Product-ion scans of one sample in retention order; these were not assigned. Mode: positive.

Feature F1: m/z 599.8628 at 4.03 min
{"mz": [80.0555,87.0461,89.0593,102.0662,107.0685,124.0813,133.0851,134.0900,137.1054,146.0745,146.0941,155.1016,168.1038,177.1107,185.7880,188.1082,199.1256,212.1283,221.1399,232.1354,236.1087,243.1487,253.1301,254.1386,262.9695,283.8743,285.7989,329.1667,384.2436,404.3388,442.1714,501.9576,534.1403,576.6559,577.4916,584.7999], "rel": [10,14,100,26,9,31,65,12,7,12,13,12,11,67,9,8,23,9,14,11,8,11,6,21,7,9,8,8,7,9,7,7,7,8,9,7]}

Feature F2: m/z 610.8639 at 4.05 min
{"mz": [80.0541,89.0595,90.0644,102.0679,111.0730,117.0874,124.0793,133.0478,133.0851,134.0880,146.0920,155.1004,175.1041,177.1112,190.1209,191.7675,207.0824,210.1211,221.1369,221.2562,251.0804,257.1595,263.8873,287.1822,295.1499,324.1817,341.1897,413.4855,415.3146,447.0189,460.2820,481.9853,557.2387,571.2540,574.3539,605.6010], "rel": [7,83,10,10,7,11,21,8,100,8,18,19,8,44,17,8,7,13,9,9,8,6,10,10,7,7,6,9,8,7,8,7,7,10,7,7]}

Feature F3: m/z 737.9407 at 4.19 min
{"mz": [80.0535,89.0599,102.0681,117.0900,124.0799,133.0850,155.1024,159.1010,164.1034,177.1129,187.0755,188.0821,188.1033,190.1186,221.1398,231.1263,234.1269,237.1328,243.1500,256.8337,281.1641,281.9082,283.1819,285.8405,295.6820,297.1560,301.8385,355.0930,358.7023,364.2191,398.4315,464.4289,706.5360,722.9429,734.1274,736.4380], "rel": [23,23,12,11,19,100,9,7,10,43,7,8,20,12,39,7,9,11,9,7,7,9,13,7,7,8,9,7,8,7,7,7,8,8,7,15]}

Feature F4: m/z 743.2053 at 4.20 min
{"mz": [80.0548,89.0588,102.0688,117.0920,124.0529,124.0800,133.0838,144.0781,146.0953,155.0976,177.1128,188.0777,188.0958,192.0729,199.1265,212.1262,221.1077,221.1336,222.1413,243.1524,245.1339,273.1653,276.1436,287.1767,298.1633,313.3120,432.0312,462.2701,615.3243,624.0663,625.5471,630.7102,637.5806,671.3558,740.3250,741.6707], "rel": [8,100,30,13,10,47,59,18,29,23,79,8,8,8,49,14,12,13,13,23,8,8,9,7,9,10,10,8,10,7,8,8,9,15,10,15]}

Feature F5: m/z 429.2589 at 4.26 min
{"mz": [84.0794,86.9720,89.0568,102.0666,115.0739,137.0601,147.1141,149.0110,158.0802,211.1158,219.9644,227.1048,238.9379,252.1917,264.1013,283.2293,289.0167,302.0179,306.0448,329.7069,334.0762,336.2396,350.2128,351.6696,355.2297,369.9978,373.1780,375.0132,377.0577,398.9744,407.0540,408.7254,414.2941,427.2606,427.6630,429.2574], "rel": [6,4,6,7,4,7,5,4,5,7,4,4,4,7,5,4,6,6,5,4,4,4,4,7,5,5,5,5,4,6,4,6,6,6,5,100]}

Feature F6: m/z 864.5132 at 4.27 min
{"mz": [80.0557,87.0466,89.0581,102.0675,117.0881,124.0792,131.0685,133.0852,134.0883,144.0777,146.0943,168.1062,175.0940,177.1106,188.1016,190.1192,196.0833,199.1245,205.1472,210.1172,219.1213,221.1369,234.1510,243.1509,263.8036,265.1651,287.1783,309.1846,347.2093,397.2357,592.8122,682.7240,859.0117,861.4903,862.7762,862.9715], "rel": [27,33,72,32,30,24,11,100,19,35,26,24,14,69,16,16,12,31,11,15,12,56,18,22,10,32,16,30,11,10,11,11,13,15,14,21]}

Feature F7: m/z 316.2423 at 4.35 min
{"mz": [85.0256,86.0303,119.0843,127.0919,134.0960,137.0596,144.0983,149.0576,150.0579,155.1425,160.9948,178.0517,198.0981,207.0043,213.1071,219.0128,233.0216,233.0734,238.9095,254.2137,257.1725,258.1313,261.0542,263.8987,264.0895,269.1527,271.0271,277.0394,279.9477,293.6901,296.1347,296.9124,297.0062,306.1356,314.2311,316.2437], "rel": [16,5,2,2,2,2,2,38,4,5,2,2,2,4,2,2,2,3,2,3,15,2,2,3,3,2,2,2,2,3,2,2,2,4,4,100]}

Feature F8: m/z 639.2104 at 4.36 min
{"mz": [80.0529,87.0419,89.0581,102.0660,113.0574,117.0873,124.0780,131.0666,133.0828,134.0857,137.0597,144.0733,146.0919,155.0965,164.0993,166.0871,168.1044,177.1092,178.1128,188.1019,190.1171,199.1215,210.1086,219.1178,221.1342,232.1246,235.7914,243.1478,254.1362,265.1629,279.8123,283.1726,287.1621,320.1777,327.1987,441.2576], "rel": [22,14,100,29,5,13,35,5,90,4,4,5,25,18,6,11,13,61,4,13,7,17,6,5,25,8,5,11,4,7,5,5,6,4,4,4]}

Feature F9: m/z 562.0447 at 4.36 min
{"mz": [80.0527,87.0422,89.0577,90.0615,102.0658,117.0891,124.0788,131.0665,133.0832,134.0871,142.0906,144.0738,146.0911,155.0976,166.0853,168.1048,174.0697,175.0891,177.1104,178.1132,188.1006,190.1164,193.1082,199.1210,210.1114,221.1345,232.1284,243.1464,254.1400,265.1605,276.1506,279.8140,287.1644,327.1996,393.2068,560.3006], "rel": [26,24,91,4,33,10,30,6,100,6,3,11,37,23,9,14,3,6,51,5,8,5,4,8,7,26,3,6,4,7,3,3,3,3,3,3]}

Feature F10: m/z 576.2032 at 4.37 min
{"mz": [80.0534,87.0426,89.0584,102.0669,107.0701,111.0722,117.0893,124.0788,133.0842,134.0873,144.0760,146.0923,155.0983,161.1135,166.0889,168.1047,174.0710,175.0883,177.1107,178.1140,179.1020,188.1025,190.1192,193.1118,199.1232,207.0520,210.1147,212.1280,221.1360,232.1262,243.1497,265.1631,277.0915,309.1856,481.2552,569.3125], "rel": [34,17,90,46,4,4,8,60,100,8,5,39,24,3,19,13,3,5,69,5,3,11,13,4,18,3,4,5,28,7,6,8,3,4,4,3]}

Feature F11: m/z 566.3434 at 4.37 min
{"mz": [80.0544,87.0422,89.0584,90.0630,102.0672,107.0702,117.0889,124.0796,133.0843,135.0983,144.0763,146.0926,155.0966,164.1023,165.0789,166.0875,168.1074,175.0946,177.1105,178.1164,188.1049,190.1162,196.0854,199.0942,199.1259,210.1162,219.1158,221.1363,232.1276,243.1478,247.1214,254.1466,272.8231,276.1532,285.8406,309.1814], "rel": [15,17,88,4,39,3,7,54,100,3,11,28,20,4,3,11,16,6,59,5,10,7,4,4,9,9,8,27,7,12,4,5,3,4,3,4]}

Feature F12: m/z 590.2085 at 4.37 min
{"mz": [80.0539,87.0431,89.0583,102.0662,107.0667,117.0890,124.0800,131.0684,133.0846,134.0877,144.0767,146.0932,155.0980,166.0889,168.1067,175.0919,177.1100,186.1124,188.1007,190.1180,199.1241,210.1143,219.1188,221.1370,232.1273,239.1451,243.1485,265.1628,276.1570,277.0919,283.1738,306.1490,309.1670,437.2380,525.2892,547.3304], "rel": [29,20,86,31,5,10,52,6,100,7,12,29,23,25,18,6,63,4,19,10,12,10,5,22,10,4,8,9,5,4,6,4,5,4,4,4]}

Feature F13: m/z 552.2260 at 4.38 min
{"mz": [80.0537,87.0427,88.0491,89.0584,102.0680,111.0717,124.0803,133.0842,134.0873,144.0733,146.0927,147.0954,155.0992,166.0899,168.1048,177.1109,199.1227,207.7850,219.1132,221.1364,232.1320,236.1300,241.1980,249.1187,271.1333,277.0979,290.2808,300.7819,307.1700,396.2239,413.2357,511.2007,529.1348,529.2071,530.2192,533.2730], "rel": [38,24,8,73,58,8,59,100,13,20,49,9,29,12,16,69,18,9,7,16,7,8,7,7,7,7,8,8,8,10,21,17,8,20,13,8]}

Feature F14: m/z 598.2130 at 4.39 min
{"mz": [80.0533,87.0427,89.0591,102.0671,111.0728,115.0733,117.0901,124.0804,131.0697,133.0857,134.0918,137.0634,144.0749,146.0930,155.0983,161.1180,166.0915,168.1061,175.0944,177.1116,178.1139,188.1021,190.1184,199.0927,199.1247,207.7907,210.1174,219.1260,221.1393,232.1292,243.1458,265.1648,276.1615,283.1731,298.1688,309.1869], "rel": [25,15,88,47,8,5,15,59,7,100,4,5,8,34,29,5,14,21,7,67,4,9,8,6,26,5,8,5,32,6,5,8,5,6,5,6]}

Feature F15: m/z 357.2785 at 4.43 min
{"mz": [83.0896,85.0276,99.0452,109.1015,121.0992,128.9940,135.1161,161.1341,162.1404,173.0148,176.1567,177.1213,193.1203,196.1403,197.1344,201.1618,204.1860,207.1290,214.9904,215.1744,216.1902,230.9245,242.9222,247.1648,251.1912,259.1697,259.2078,283.1234,297.8960,298.2534,301.2180,332.9257,340.2624,355.1449,355.2717,357.2816], "rel": [7,9,11,9,11,7,13,8,5,7,8,5,5,5,6,13,7,6,7,9,7,7,5,11,7,6,5,6,5,5,6,5,7,7,12,100]}

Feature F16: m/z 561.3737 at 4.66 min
{"mz": [133.0735,133.1018,149.1294,159.0063,159.0893,163.1448,179.0407,190.1242,203.1735,215.1838,230.2009,254.1358,255.0073,274.9895,275.2302,277.1230,279.8424,295.0051,303.1466,317.1263,336.0682,339.3532,366.0218,367.3333,368.3395,399.8246,414.2746,431.2521,465.2983,467.0023,473.2812,474.5140,481.2200,490.4845,542.3149,547.6082], "rel": [95,100,81,81,78,97,81,76,68,86,84,81,76,62,70,70,70,62,62,76,70,70,65,81,97,92,92,95,89,65,73,62,68,84,68,68]}

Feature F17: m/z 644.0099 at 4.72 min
{"mz": [89.0584,120.0789,133.0824,177.1040,179.0840,199.1241,207.1003,248.7950,251.1434,251.1712,309.1675,321.8047,333.1701,374.0947,377.2439,393.9588,444.1109,453.0157,462.8266,471.3115,518.4803,518.9637,519.9843,521.9977,538.3558,547.3265,549.4670,552.6277,573.1371,584.7608,629.2444,633.2381,640.3564,640.8797,642.0893,644.0123], "rel": [8,8,8,8,8,16,8,8,9,9,16,10,9,9,8,8,8,10,10,30,9,12,8,12,10,8,9,9,10,10,8,9,10,8,15,100]}

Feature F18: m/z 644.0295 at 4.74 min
{"mz": [90.0583,154.9885,188.1004,189.0649,190.1243,197.1071,219.1357,231.0543,248.9161,253.1254,270.1259,271.2143,275.1559,276.1597,295.9861,312.9519,331.0784,358.7567,394.0638,404.2509,407.3367,409.0943,414.3263,432.1987,451.1864,451.4875,471.3177,482.2023,527.2264,544.3672,584.9634,595.0152,598.0432,621.0483,632.8325,641.2866], "rel": [50,48,57,57,64,75,64,68,57,59,52,59,61,66,59,50,50,55,52,57,64,64,59,52,55,64,68,50,48,52,59,64,59,52,100,86]}

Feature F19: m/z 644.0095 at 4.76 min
{"mz": [80.0500,89.0593,121.0917,159.1069,161.0025,162.9884,178.9704,232.1254,251.7933,300.9620,314.6721,329.1664,330.1201,352.7966,428.9100,432.3593,453.2560,464.3399,466.2451,467.0743,488.2722,489.0367,495.0172,510.2017,529.2393,529.3510,537.0521,551.0160,571.1191,573.8950,576.8599,600.8627,623.8115,625.2990,639.8207,644.0189], "rel": [6,11,7,10,4,5,6,5,7,5,7,9,6,6,4,5,6,5,7,5,6,6,5,7,5,6,5,5,6,5,8,5,6,6,7,100]}

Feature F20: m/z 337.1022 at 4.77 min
{"mz": [115.0515,143.0038,154.9379,156.9295,180.1015,188.8695,201.1677,201.9841,215.9680,216.9701,218.0845,219.0580,225.0425,225.1726,243.0894,256.9296,262.0525,277.1002,292.1304,295.1519,303.1758,319.9857,320.1671,328.6616,329.1556,335.2166,337.1040], "rel": [4,3,3,3,2,4,3,3,4,4,2,4,2,5,2,3,2,4,2,3,3,3,4,2,2,4,100]}

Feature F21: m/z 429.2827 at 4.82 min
{"mz": [111.0809,115.9577,125.0307,145.0993,159.0061,173.1290,175.0187,189.1338,191.1884,201.1567,222.9456,229.1914,253.1914,263.1643,266.2146,290.0202,309.2102,312.1640,333.2757,342.1674,349.3485,372.0388,381.1972,387.2611,389.0878,398.0035,399.6581,407.0495,410.9942,411.0933,411.2907,413.2689,413.3044,415.1103,427.2800,429.2820], "rel": [7,7,8,8,6,7,6,9,9,10,9,8,7,6,6,9,7,7,6,5,10,7,5,10,6,8,9,6,10,6,6,9,12,12,6,100]}

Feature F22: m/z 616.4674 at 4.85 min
{"mz": [87.0421,175.1322,212.9140,243.9388,245.9390,246.9192,247.9330,248.9139,267.9423,269.9370,272.9370,274.9304,287.9446,290.9071,290.9284,309.9402,311.9482,331.9567,352.9448,365.3188,366.3297,373.9646,383.3308,384.3335,393.9654,401.3389,402.3462,415.9681,455.9879,457.9836,540.0086,558.0128,559.3632,577.3790,599.4244,616.4683], "rel": [20,44,49,40,82,23,41,19,36,29,18,26,63,18,30,24,28,24,19,37,26,23,100,19,34,20,20,28,31,21,76,31,20,35,21,66]}

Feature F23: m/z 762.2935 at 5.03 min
{"mz": [129.1033,169.1091,204.1094,212.1341,224.0921,225.0999,226.0860,239.1220,241.1326,243.1451,251.1753,255.1416,257.1351,271.1453,272.1479,287.1410,290.0625,297.1254,299.1390,300.1434,301.1494,437.1962,475.0734,475.1718,476.1754,476.7329,477.1815,579.6819,584.2604,585.2764,586.2715,587.2652,702.0577,723.6499,759.2962,760.2936], "rel": [1,1,1,2,3,3,1,4,10,1,1,3,2,6,1,1,1,2,100,18,3,3,1,70,21,1,3,1,1,2,3,1,1,1,3,2]}

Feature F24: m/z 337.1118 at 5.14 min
{"mz": [137.0440,162.1156,181.0419,201.0926,215.0594,226.9096,227.1772,247.9029,255.2503,269.1253,272.8825,284.1677,296.0226,298.8883,319.6697,321.0426,337.1068], "rel": [4,6,4,4,3,4,3,4,4,3,6,3,4,3,5,4,100]}

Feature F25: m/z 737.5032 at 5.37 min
{"mz": [97.0282,179.0175,184.0729,232.1047,236.9703,307.1943,318.1612,319.0553,336.8465,339.2438,380.1454,382.7428,390.9932,393.8569,432.8472,437.0255,439.2206,441.2539,459.0538,486.9998,535.1786,539.1315,563.5048,595.6105,597.1083,644.0177,652.6434,671.0092,681.0198,693.6446,718.1379,734.4950,734.5788,735.0351,735.5049,737.5098], "rel": [5,5,6,5,6,5,8,5,5,5,5,5,5,6,6,5,5,9,5,5,6,6,5,5,5,6,6,6,5,5,6,6,14,6,5,100]}

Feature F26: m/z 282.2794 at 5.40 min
{"mz": [85.1010,93.0716,94.0713,115.0962,123.1127,149.0968,161.0101,163.0293,173.0098,184.0579,198.9742,205.1000,244.9284,247.2200,252.2624,263.1331,264.1389,264.2727,282.2822], "rel": [10,17,6,8,17,8,8,6,6,5,6,5,5,7,13,9,5,10,100]}

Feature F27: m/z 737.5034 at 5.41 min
{"mz": [138.9595,157.0806,163.0183,181.9498,184.0722,190.1168,206.0496,228.9327,276.1544,289.9334,293.0496,327.2018,331.0119,339.8627,343.4061,380.9930,425.0820,447.3002,460.7909,490.2831,509.1615,512.9639,517.5293,584.8351,594.6833,630.1639,636.7418,647.0217,675.9533,717.0598,725.0781,729.8284,733.3927,734.4364,735.3830,737.5039], "rel": [1,1,1,1,1,2,2,1,1,1,1,2,1,2,1,1,1,1,1,1,1,1,2,2,1,1,1,1,1,1,1,1,1,2,1,100]}

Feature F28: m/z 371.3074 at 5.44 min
{"mz": [81.0727,83.0832,84.8993,85.0288,113.0990,121.1023,128.0650,175.1542,202.9816,220.1058,242.9696,247.9351,248.9139,268.2653,269.2893,285.9381,288.2702,293.2132,307.9450,311.2201,312.2228,315.2209,317.9586,320.3075,334.1452,340.0007,347.9957,348.6845,348.9984,354.3085,355.2620,359.2450,361.1136,369.0220,369.3579], "rel": [21,23,23,100,21,21,14,14,29,14,14,14,19,50,14,20,14,24,24,29,29,19,16,21,17,20,21,18,35,16,14,15,18,16,24]}

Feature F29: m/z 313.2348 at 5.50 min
{"mz": [105.0316,123.0393,140.1166,149.0585,155.0158,159.0919,177.1647,179.0859,187.1069,209.1337,209.1924,211.8482,214.9189,221.0183,223.0630,239.8984,249.0887,249.1900,257.9686,267.8420,268.1172,271.1354,272.8434,273.0105,275.2018,277.2171,290.9635,297.1751,311.2929,313.2321], "rel": [3,3,4,29,4,3,5,4,2,3,3,2,3,2,2,2,2,2,3,2,3,2,3,3,4,3,2,3,5,100]}

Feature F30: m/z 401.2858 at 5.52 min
{"mz": [99.0097,133.0627,149.0585,153.0747,162.0961,183.0204,187.1505,190.0919,194.9488,211.2056,227.1713,244.9388,245.9353,254.0458,263.0005,267.0545,268.9806,279.1000,287.0182,288.9305,300.1368,306.2775,319.7389,326.0975,334.3639,341.0477,350.2317,358.0016,365.9652,366.3064,366.3708,374.1854,385.2549,391.1570,399.3148,401.2884], "rel": [5,5,7,4,4,4,4,4,4,4,5,4,7,4,5,4,4,6,5,4,5,4,4,4,8,4,4,16,7,6,4,4,7,6,19,100]}

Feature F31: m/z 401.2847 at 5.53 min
{"mz": [113.9619,151.1017,156.9804,177.0247,192.8911,208.0745,211.0968,212.9172,213.1128,214.1338,228.9096,247.1221,250.1174,253.1068,257.0150,268.9176,282.0080,285.8440,288.8679,299.2644,311.6967,337.0897,345.3374,347.0510,350.9091,355.9502,363.1851,364.3264,367.1283,379.2615,381.2058,392.6610,399.1039,399.2401,399.3000,401.2889], "rel": [6,8,10,7,6,4,5,8,6,5,5,5,6,6,4,5,5,7,4,7,7,5,5,5,5,4,9,5,6,8,8,9,6,11,10,100]}

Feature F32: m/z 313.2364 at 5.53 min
{"mz": [97.1029,105.0338,125.0949,136.9320,149.0606,181.0840,189.9742,193.0357,228.9313,228.9852,229.0787,230.0884,235.0897,236.2305,237.0202,237.9292,245.9445,247.2376,249.2377,256.8839,259.9598,269.1739,277.9176,282.1062,295.2484,303.1794,308.9031,311.2365], "rel": [22,32,17,32,100,17,28,21,24,22,20,25,34,17,29,22,20,21,33,22,18,24,29,36,27,21,22,23]}

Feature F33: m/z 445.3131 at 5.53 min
{"mz": [84.0426,85.1026,105.0059,125.0317,178.0170,197.0069,238.1283,243.9255,272.8665,288.1442,290.9560,293.0343,299.1382,307.2818,313.0573,317.1599,327.2426,331.0345,339.0555,353.2233,356.0142,373.2367,375.8590,388.3708,392.0896,392.3132,398.1981,405.1626,410.3210,424.5143,428.3444,437.1871,443.2390,443.3281,443.7137,445.3089], "rel": [7,7,8,8,7,8,7,5,5,7,7,5,6,6,5,7,8,5,9,5,6,6,6,5,7,6,6,9,5,7,10,6,11,8,6,100]}

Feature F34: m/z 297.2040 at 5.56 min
{"mz": [81.0677,84.0778,85.1021,91.0561,95.0876,105.0462,112.0270,120.0817,128.9824,130.0536,143.0829,145.0657,147.1191,185.1381,187.0031,203.1187,212.2309,214.9202,227.9304,232.9254,245.2002,250.9360,252.2696,255.0129,255.8831,256.2706,257.2520,264.2713,264.9017,267.1813,279.2450,282.2769,295.1111,295.2069,297.2059], "rel": [5,4,5,4,5,5,6,5,6,7,4,8,3,9,4,4,4,5,4,4,4,4,10,4,5,4,7,11,7,4,7,50,6,11,100]}

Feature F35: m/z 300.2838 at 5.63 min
{"mz": [83.0849,85.0984,93.0685,95.0803,96.0787,97.1021,109.1013,112.1141,121.1021,135.1130,154.1510,170.0678,190.9787,198.0451,198.1090,198.9857,200.1397,211.2055,222.2257,237.0339,242.1434,252.2350,252.2670,253.2704,254.2888,264.2401,264.2706,281.9623,282.2405,282.2782,283.1554,283.1856,283.2822,284.2929,287.6898,294.9945], "rel": [3,1,4,3,1,4,3,2,3,2,3,2,2,1,1,2,2,1,2,1,1,2,7,5,3,2,7,2,4,100,1,3,33,5,1,1]}

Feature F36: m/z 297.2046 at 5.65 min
{"mz": [79.0523,97.0318,98.9774,107.0848,109.1031,123.1113,124.0879,126.0925,131.0079,137.1214,152.9823,153.1369,172.0893,213.1827,236.9246,239.2394,240.9505,241.7358,244.0958,250.9386,255.2215,255.2382,259.0573,264.2663,276.0755,276.1821,279.1914,279.2299,280.1561,281.8201,282.2777,282.7347,282.8282,285.1898,286.9226,295.2263], "rel": [17,8,10,12,10,12,11,13,14,10,8,14,11,12,8,8,10,10,13,8,7,13,12,12,9,12,12,14,9,9,100,8,8,10,13,13]}

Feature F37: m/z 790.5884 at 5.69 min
{"mz": [132.9859,139.0708,169.0410,176.1443,184.0729,187.1493,188.0937,274.8667,299.1045,313.1522,354.9828,357.1901,369.0389,392.1793,406.8511,416.9982,452.1712,469.0989,483.3333,491.7715,495.2710,505.1588,528.4886,574.9511,575.0084,590.3209,622.6229,624.3484,664.5337,705.9803,711.7062,712.8165,716.9393,723.2460,773.5627,782.1493], "rel": [32,35,41,49,100,43,35,26,29,38,28,41,26,60,28,25,35,49,28,41,34,44,28,37,32,29,38,25,31,38,34,26,40,29,46,31]}

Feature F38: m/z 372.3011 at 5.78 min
{"mz": [82.0682,85.0275,99.9818,113.0832,145.1001,151.0359,187.2074,209.1041,213.1595,225.1163,225.9706,228.9081,229.2137,246.9265,248.0230,252.0212,282.9370,297.9968,303.1776,311.9500,313.2390,314.2362,324.1841,324.3032,339.9964,341.9975,345.8755,347.2193,348.4274,349.0174,353.2231,358.0146,363.1706,365.1885,370.2763,370.3644], "rel": [9,100,10,8,6,8,8,7,12,8,6,8,6,6,6,14,6,6,7,6,17,12,6,6,7,10,11,6,8,6,7,7,8,6,6,6]}

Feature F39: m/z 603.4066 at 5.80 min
{"mz": [84.0890,98.9842,154.9836,155.0093,188.0891,222.7966,300.1707,323.2453,330.8918,335.0802,339.2301,341.3065,342.3071,360.0414,411.3297,452.0711,459.2292,460.5282,469.1764,505.9201,516.3101,517.3148,540.2952,557.2797,560.0117,563.7747,565.3099,566.2679,566.3306,571.1144,572.2386,576.8040,578.0079,582.3306,583.3212,603.4075], "rel": [9,9,10,26,8,9,11,11,8,13,8,100,17,12,8,8,8,12,9,8,12,14,8,18,12,9,10,11,12,11,8,12,8,8,19,47]}

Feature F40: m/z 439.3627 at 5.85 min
{"mz": [85.0297,106.0467,110.9983,112.0846,114.1013,116.0704,158.0973,162.1097,175.1232,175.1541,180.0207,187.0078,210.9969,228.9768,240.9253,245.2321,248.9813,251.2280,285.0852,302.1496,313.2765,315.2233,323.2263,339.0565,341.0880,341.3012,364.1541,371.1643,379.3065,381.1239,381.3238,382.1658,409.2384,420.3215,421.2492,439.3654], "rel": [3,3,6,4,3,3,3,4,4,4,3,5,6,4,3,3,3,3,3,5,3,5,3,5,4,3,4,3,3,3,4,3,5,3,6,100]}

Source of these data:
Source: Homo sapiens
Acquired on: impact
Preparation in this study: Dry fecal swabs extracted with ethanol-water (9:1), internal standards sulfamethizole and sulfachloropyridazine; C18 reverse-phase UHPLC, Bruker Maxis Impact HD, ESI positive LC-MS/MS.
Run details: method: C18 reverse phase, ESI positive, Maxis Impact HD; time: day 2; clinical group: healthy; material: feces; extract: ethanol-water (9:1)
Title: Malawi Legume Study
